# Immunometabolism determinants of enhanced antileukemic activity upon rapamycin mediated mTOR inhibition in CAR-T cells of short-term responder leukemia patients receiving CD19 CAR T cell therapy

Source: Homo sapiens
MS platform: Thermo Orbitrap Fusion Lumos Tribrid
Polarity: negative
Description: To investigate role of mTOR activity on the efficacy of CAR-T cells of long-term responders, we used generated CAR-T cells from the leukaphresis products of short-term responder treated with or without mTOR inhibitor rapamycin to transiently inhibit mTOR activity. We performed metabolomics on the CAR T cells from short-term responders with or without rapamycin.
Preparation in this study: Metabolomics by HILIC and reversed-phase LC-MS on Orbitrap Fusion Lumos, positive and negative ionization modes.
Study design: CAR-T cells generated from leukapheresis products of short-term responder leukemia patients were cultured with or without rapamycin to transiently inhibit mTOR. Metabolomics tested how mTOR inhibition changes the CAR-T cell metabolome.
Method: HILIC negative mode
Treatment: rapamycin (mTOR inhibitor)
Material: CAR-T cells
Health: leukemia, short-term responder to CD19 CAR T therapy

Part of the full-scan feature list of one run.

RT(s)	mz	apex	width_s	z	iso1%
128	270.2156	4.4e4	35	-	-
128	114.9204	4.1e4	6	-	-
129	265.9469	1.4e5	85	-	-
129	288.0292	5.0e4	14	-	-
129	263.9400	4.0e5	201	-	-
129	369.9974	9.5e4	71	-	-
129	287.9697	8.1e4	23	-	-
129	180.0578	5.6e4	51	-	-
129	124.0016	5.3e4	10	-	-
129	91.0302	4.3e4	8	-	-
130	160.9374	2.4e5	71	-	-
130	375.1791	1.0e5	113	-	-
130	116.9247	9.2e4	6	-	-
130	166.0509	9.0e4	13	-	-
130	180.0416	6.0e4	110	-	-
130	751.5491	4.2e4	7	-	-
130	173.0042	6.3e4	71	-	-
130	351.2205	5.7e4	93	-	-
130	121.0139	5.0e4	99	-	-
131	116.9325	1.1e5	11	-	-
131	133.9918	9.9e4	11	-	-
131	698.5583	8.3e4	5	-	-
132	758.5800	1.3e5	6	1	46
132	83.0251	1.0e5	29	-	-
132	221.0820	9.5e4	9	-	-
132	734.5365	4.5e4	4	-	-
133	110.0248	5.1e4	82	-	-
133	136.8629	4.2e4	10	-	-
133	135.0506	4.5e4	13	-	-
134	116.9238	7.2e4	6	-	-
134	221.8006	5.2e4	15	-	-
134	333.1558	4.2e4	29	-	-
135	214.1448	2.6e5	9	1	13
135	114.9205	4.7e4	9	-	-
136	112.9900	1.3e5	6	-	-
136	116.9331	1.1e5	9	-	-
136	171.0663	1.4e5	19	-	-
136	145.0506	1.3e5	52	-	-
136	158.9483	8.7e4	5	-	-
136	127.0765	6.5e4	21	-	-
